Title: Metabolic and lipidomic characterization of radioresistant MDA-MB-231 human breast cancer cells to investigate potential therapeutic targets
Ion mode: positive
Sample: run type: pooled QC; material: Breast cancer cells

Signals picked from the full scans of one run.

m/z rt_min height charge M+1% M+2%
811.4 1.46 1.7e4 1 79 -
531.7 1.46 1.7e4 - - -
894.9 1.46 1.5e4 - - -
768.4 1.46 2.3e4 - - -
897.0 1.46 1.7e4 - - -
1037.6 1.46 1.5e4 - - -
811.7 1.46 1.5e4 - - -
808.5 1.46 2.3e4 - - -
626.8 1.46 1.9e4 - - -
685.0 1.46 1.9e4 - - -
612.4 1.46 1.7e4 - - -
833.9 1.46 1.6e4 - - -
791.2 1.46 1.5e4 - - -
578.5 1.46 3.0e4 1 57 -
594.8 1.46 2.8e4 - - -
816.6 1.46 2.6e4 - - -
776.3 1.46 2.3e4 - - -
576.5 1.46 2.3e4 - - -
797.0 1.46 1.8e4 - - -
776.9 1.46 1.6e4 - - -
578.6 1.46 2.8e4 1 54 -
718.5 1.46 2.7e4 - - -
782.7 1.46 2.3e4 - - -
614.8 1.46 1.8e4 - - -
795.9 1.46 1.5e4 - - -
595.3 1.47 2.8e4 - - -
808.7 1.47 1.9e4 - - -
832.9 1.47 1.8e4 - - -
757.8 1.47 1.7e4 - - -
843.1 1.47 1.5e4 - - -
759.8 1.47 3.3e4 - - -
759.4 1.47 2.9e4 - - -
508.6 1.47 2.3e4 - - -
703.4 1.47 2.1e4 - - -
522.5 1.47 1.7e4 - - -
793.9 1.47 1.6e4 - - -
720.7 1.47 2.1e4 - - -
576.1 1.47 2.0e4 - - -
579.7 1.47 1.7e4 - - -
810.5 1.47 1.6e4 - - -
611.0 1.47 2.9e4 - - -
608.8 1.47 2.6e4 - - -
775.0 1.47 2.4e4 - - -
815.8 1.47 2.2e4 - - -
611.8 1.47 2.2e4 - - -
732.9 1.47 2.1e4 - - -
834.5 1.47 2.0e4 - - -
832.9 1.47 1.9e4 - - -
773.4 1.47 1.6e4 - - -
1025.5 1.47 1.6e4 1 79 -
944.1 1.47 1.5e4 1 76 -
1110.6 1.47 1.5e4 - - -
746.4 1.48 3.1e4 1 36 -
781.5 1.48 1.5e4 - - -
641.1 1.48 1.6e4 - - -
772.6 1.48 1.5e4 - - -
805.8 1.48 1.5e4 - - -
744.4 1.48 1.5e4 - - -
815.5 1.48 2.4e4 1 75 -
895.1 1.48 1.8e4 - - -
823.8 1.48 1.7e4 - - -
894.4 1.48 1.7e4 - - -
1072.4 1.48 1.6e4 - - -
782.1 1.48 1.5e4 - - -
608.7 1.48 3.1e4 - - -
836.1 1.48 1.7e4 - - -
794.4 1.48 1.6e4 - - -
759.1 1.49 2.3e4 - - -
598.9 1.49 1.5e4 - - -
1039.2 1.49 1.5e4 - - -
800.0 1.49 2.1e4 - - -
684.0 1.49 2.1e4 1 59 -
746.8 1.49 1.8e4 - - -
796.8 1.49 1.8e4 - - -
686.1 1.49 1.7e4 - - -
615.2 1.49 1.7e4 - - -
1038.5 1.49 1.6e4 - - -
785.6 1.49 3.2e4 - - -
563.2 1.49 3.2e4 - - -
822.6 1.49 2.7e4 - - -
576.3 1.49 2.1e4 - - -
615.9 1.49 1.5e4 - - -
769.3 1.49 1.5e4 - - -
676.5 1.49 1.5e4 - - -
1035.8 1.49 2.1e4 - - -
823.1 1.49 2.0e4 - - -
984.9 1.49 2.0e4 - - -
607.2 1.49 1.7e4 - - -
730.5 1.49 1.6e4 - - -
1038.6 1.49 1.5e4 - - -
704.4 1.49 1.5e4 - - -
614.1 1.49 1.5e4 - - -
590.9 1.49 1.5e4 - - -
595.7 1.49 1.9e4 1 44 -
813.5 1.49 1.5e4 - - -
833.2 1.50 2.1e4 - - -
895.1 1.50 2.0e4 - - -
748.4 1.50 1.9e4 - - -
612.0 1.50 1.7e4 - - -
1034.6 1.50 1.7e4 - - -
610.0 1.50 2.4e4 - - -
783.6 1.50 2.1e4 - - -
1010.4 1.50 3.4e4 - - -
1036.0 1.50 1.8e4 - - -
625.8 1.50 1.6e4 - - -
1013.9 1.50 3.3e4 - - -
810.4 1.50 1.7e4 - - -
834.6 1.50 2.1e4 - - -
772.5 1.50 1.6e4 - - -
791.2 1.50 1.5e4 - - -
758.5 1.51 3.4e4 - - -
815.0 1.51 2.0e4 - - -
578.1 1.51 1.9e4 - - -
612.1 1.51 1.9e4 - - -
641.0 1.51 1.8e4 - - -
687.6 1.51 1.5e4 - - -
1054.7 1.51 1.5e4 - - -
607.1 1.51 1.5e4 - - -
784.7 1.51 2.2e4 - - -
772.6 1.51 1.6e4 - - -
1169.1 1.51 1.9e4 - - -
585.4 1.51 1.6e4 - - -
592.8 1.51 2.6e4 - - -
985.5 1.51 2.3e4 - - -
1008.7 1.51 1.8e4 - - -
720.3 1.51 3.1e4 - - -
895.7 1.51 2.6e4 - - -
759.0 1.51 2.3e4 - - -
747.4 1.51 2.0e4 - - -
593.6 1.51 1.9e4 - - -
763.1 1.51 1.7e4 1 63 -
626.0 1.52 1.9e4 - - -
805.1 1.52 1.7e4 - - -
680.0 1.52 1.6e4 - - -
828.6 1.52 1.5e4 - - -
578.8 1.52 2.7e4 - - -
532.1 1.52 2.4e4 1 55 -
585.1 1.52 1.9e4 1 53 -
831.9 1.52 1.8e4 - - -
780.4 1.52 1.7e4 - - -
563.7 1.52 1.6e4 - - -
1070.8 1.52 1.5e4 - - -
719.9 1.52 2.3e4 - - -
768.4 1.52 2.2e4 - - -
612.8 1.52 1.8e4 - - -
776.4 1.52 1.7e4 - - -
944.1 1.52 1.6e4 - - -
816.7 1.52 2.8e4 - - -
790.1 1.52 2.2e4 - - -
564.2 1.52 2.2e4 - - -
799.2 1.52 1.9e4 - - -
823.6 1.52 1.5e4 - - -
782.6 1.52 2.5e4 - - -
684.0 1.52 2.1e4 - - -
985.2 1.52 2.0e4 - - -
626.7 1.52 2.0e4 - - -
812.4 1.52 1.6e4 1 82 -
820.1 1.53 3.4e4 - - -
895.5 1.53 2.5e4 - - -
609.0 1.53 2.7e4 - - -
608.7 1.53 2.6e4 - - -
704.4 1.53 2.3e4 - - -
703.4 1.53 1.8e4 - - -
812.3 1.53 1.6e4 1 63 -
1039.8 1.53 1.5e4 - - -
768.4 1.53 2.4e4 - - -
1036.5 1.53 2.2e4 - - -
719.3 1.53 1.9e4 - - -
614.3 1.53 1.6e4 - - -
639.3 1.53 1.6e4 - - -
611.2 1.53 2.7e4 - - -
1037.1 1.53 1.7e4 - - -
623.3 1.53 1.7e4 - - -
623.6 1.53 1.6e4 - - -
593.4 1.54 2.4e4 - - -
757.9 1.54 2.4e4 - - -
508.6 1.54 2.0e4 - - -
895.2 1.54 2.4e4 - - -
810.5 1.54 2.1e4 - - -
809.5 1.54 1.5e4 - - -
1037.2 1.54 1.5e4 - - -
800.1 1.54 3.4e4 - - -
610.9 1.54 3.2e4 - - -
817.2 1.54 2.0e4 - - -
790.5 1.54 2.0e4 - - -
774.5 1.54 1.9e4 - - -
630.8 1.54 1.8e4 - - -
706.5 1.54 1.8e4 - - -
590.8 1.54 1.7e4 - - -
595.6 1.54 2.4e4 - - -
577.8 1.54 1.9e4 - - -
732.1 1.54 1.8e4 - - -
815.5 1.54 1.7e4 - - -
577.2 1.54 1.6e4 - - -
831.1 1.54 1.5e4 - - -
598.6 1.54 1.5e4 - - -
609.3 1.54 2.3e4 - - -
790.1 1.54 2.2e4 - - -
1007.4 1.54 1.7e4 - - -
676.9 1.54 1.6e4 - - -
575.6 1.54 1.5e4 - - -
687.6 1.54 1.5e4 - - -
734.5 1.55 3.0e4 - - -
832.8 1.55 2.5e4 - - -
808.6 1.55 2.3e4 - - -
762.6 1.55 2.3e4 - - -
746.4 1.55 2.1e4 - - -
833.4 1.55 2.1e4 - - -
823.0 1.55 2.0e4 - - -
812.6 1.55 1.8e4 - - -
943.7 1.55 1.7e4 - - -
797.3 1.55 1.6e4 - - -
522.8 1.55 1.5e4 - - -
828.8 1.55 1.5e4 - - -
817.0 1.55 2.9e4 - - -
1033.5 1.55 2.1e4 - - -
608.5 1.55 1.7e4 - - -
624.9 1.55 2.2e4 - - -
825.4 1.55 1.9e4 - - -
822.8 1.55 1.9e4 - - -
721.3 1.55 1.8e4 - - -
792.3 1.55 1.6e4 - - -
627.1 1.55 2.4e4 - - -
532.1 1.55 2.4e4 - - -
703.5 1.55 2.1e4 - - -
508.7 1.55 2.0e4 - - -
624.6 1.55 1.9e4 - - -
775.3 1.55 1.9e4 - - -
612.1 1.55 1.8e4 - - -
832.5 1.55 1.6e4 - - -
792.6 1.55 1.6e4 1 51 -
733.5 1.55 3.0e4 - - -
610.3 1.55 2.7e4 - - -
1087.5 1.55 1.6e4 - - -
600.7 1.55 1.6e4 - - -
813.4 1.56 1.8e4 - - -
1043.0 1.56 1.7e4 1 75 -
532.5 1.56 1.5e4 - - -
719.4 1.56 1.5e4 - - -
720.6 1.56 2.9e4 - - -
685.1 1.56 1.7e4 - - -
684.3 1.56 1.7e4 - - -
1045.3 1.56 1.6e4 - - -
614.5 1.56 1.5e4 - - -
759.9 1.56 2.8e4 - - -
1035.7 1.56 2.4e4 - - -
718.8 1.56 1.7e4 - - -
1008.4 1.56 1.5e4 - - -
719.7 1.56 1.8e4 - - -
720.3 1.57 3.2e4 1 60 -
805.0 1.57 2.6e4 - - -
789.4 1.57 2.4e4 - - -
814.6 1.57 2.2e4 - - -
798.6 1.57 1.9e4 - - -
798.9 1.57 1.9e4 - - -
595.3 1.57 2.4e4 - - -
768.7 1.57 1.9e4 - - -
616.9 1.57 1.8e4 - - -
776.1 1.57 1.8e4 - - -
824.1 1.57 1.8e4 - - -
849.4 1.57 1.7e4 - - -
763.3 1.57 1.5e4 - - -
591.1 1.57 1.5e4 - - -
758.5 1.57 3.4e4 - - -
579.9 1.57 1.6e4 - - -
1095.6 1.57 1.5e4 - - -
616.6 1.57 1.5e4 - - -
822.1 1.57 1.5e4 - - -
1037.3 1.57 1.8e4 - - -
592.3 1.57 1.7e4 - - -
597.9 1.57 1.5e4 - - -
1040.6 1.57 1.5e4 - - -
1009.5 1.57 2.7e4 - - -
895.0 1.57 1.8e4 - - -
1059.3 1.57 1.6e4 - - -
762.0 1.58 3.0e4 - - -
592.9 1.58 2.6e4 - - -
783.6 1.58 2.4e4 - - -
895.3 1.58 1.9e4 - - -
1034.9 1.58 1.9e4 - - -
1094.8 1.58 1.5e4 - - -
623.8 1.58 1.5e4 - - -
752.3 1.58 1.5e4 - - -
804.9 1.58 2.6e4 - - -
1014.4 1.58 2.4e4 - - -
609.6 1.58 2.1e4 - - -
684.0 1.58 2.0e4 - - -
733.1 1.58 1.6e4 - - -
744.2 1.58 1.5e4 - - -
626.3 1.58 1.5e4 - - -
671.0 1.58 1.5e4 - - -
1041.1 1.58 1.5e4 - - -
820.3 1.58 2.8e4 - - -
720.6 1.58 2.1e4 - - -
734.2 1.58 2.0e4 1 51 -
1034.5 1.58 1.9e4 - - -
894.7 1.58 2.1e4 - - -
735.5 1.58 1.8e4 - - -
706.5 1.58 1.5e4 - - -
797.8 1.58 1.5e4 - - -
826.5 1.58 1.5e4 - - -
1009.2 1.58 3.2e4 - - -
816.6 1.58 2.7e4 - - -
772.5 1.58 1.8e4 - - -
834.9 1.58 1.7e4 - - -
685.9 1.58 1.6e4 - - -
629.0 1.58 1.6e4 - - -
1038.1 1.58 1.5e4 - - -
532.2 1.59 3.0e4 - - -
578.4 1.59 2.6e4 - - -
703.6 1.59 2.4e4 - - -
809.2 1.59 2.0e4 - - -
607.7 1.59 1.7e4 - - -
565.2 1.59 1.6e4 - - -
830.6 1.59 1.6e4 - - -
504.8 1.59 1.5e4 - - -
562.4 1.59 1.5e4 - - -
774.6 1.59 2.1e4 - - -
795.2 1.59 1.7e4 - - -
1035.5 1.59 1.7e4 1 102 -
1071.8 1.59 1.6e4 - - -
762.9 1.59 1.6e4 - - -
777.2 1.59 1.5e4 - - -
591.9 1.59 1.5e4 - - -
623.0 1.59 1.7e4 - - -
564.2 1.59 2.1e4 - - -
815.3 1.59 2.0e4 - - -
776.4 1.59 1.6e4 - - -
791.5 1.59 1.6e4 - - -
1071.9 1.59 1.5e4 - - -
594.7 1.59 3.3e4 - - -
576.9 1.59 2.1e4 - - -
808.3 1.59 2.0e4 - - -
783.4 1.59 1.9e4 - - -
612.0 1.59 1.9e4 - - -
613.1 1.59 1.8e4 - - -
1037.4 1.59 1.7e4 1 78 -
522.4 1.59 1.6e4 - - -
627.3 1.59 1.6e4 - - -
835.4 1.59 1.6e4 - - -
748.3 1.60 2.3e4 - - -
719.2 1.60 1.5e4 - - -
818.7 1.60 3.3e4 - - -
820.2 1.60 3.2e4 - - -
746.4 1.60 2.6e4 - - -
1035.5 1.60 2.1e4 - - -
895.8 1.60 2.5e4 1 67 -
790.2 1.60 2.1e4 - - -
718.5 1.60 2.0e4 - - -
836.6 1.60 1.6e4 - - -
703.6 1.60 1.6e4 - - -
746.5 1.60 2.1e4 - - -
808.6 1.60 1.9e4 - - -
537.0 1.60 1.7e4 - - -
731.9 1.60 1.6e4 - - -
799.7 1.61 2.6e4 - - -
822.4 1.61 1.9e4 - - -
595.7 1.61 1.7e4 - - -
686.0 1.61 1.7e4 1 70 -
1070.7 1.61 1.6e4 - - -
785.2 1.61 2.9e4 - - -
895.3 1.61 2.5e4 - - -
1168.3 1.61 2.4e4 - - -
812.6 1.61 1.6e4 - - -
772.8 1.61 1.5e4 - - -
825.9 1.61 1.5e4 - - -
815.1 1.61 2.4e4 - - -
824.5 1.61 2.0e4 - - -
687.3 1.61 2.0e4 - - -
811.6 1.61 1.7e4 - - -
577.8 1.61 1.6e4 - - -
1042.1 1.61 1.6e4 - - -
814.6 1.61 2.4e4 - - -
816.2 1.61 2.3e4 - - -
684.0 1.61 2.0e4 - - -
706.5 1.61 1.8e4 1 62 -
607.3 1.61 1.8e4 - - -
718.6 1.61 1.6e4 - - -
1039.2 1.61 1.9e4 - - -
794.8 1.61 1.9e4 - - -
734.5 1.62 2.9e4 - - -
799.3 1.62 1.9e4 - - -
986.2 1.62 1.7e4 - - -
766.4 1.62 1.5e4 - - -
810.7 1.62 1.6e4 - - -
718.4 1.62 2.2e4 - - -
625.0 1.62 1.9e4 - - -
748.5 1.62 1.6e4 - - -
806.3 1.62 1.6e4 - - -
822.3 1.62 1.5e4 - - -
798.9 1.62 2.2e4 - - -
719.9 1.62 2.1e4 - - -
1014.2 1.62 1.9e4 - - -
833.9 1.62 1.9e4 - - -
832.8 1.62 1.8e4 - - -
773.1 1.62 1.5e4 - - -
759.9 1.62 2.8e4 - - -
1034.7 1.62 2.3e4 - - -
834.3 1.62 2.2e4 - - -
804.4 1.63 3.2e4 - - -
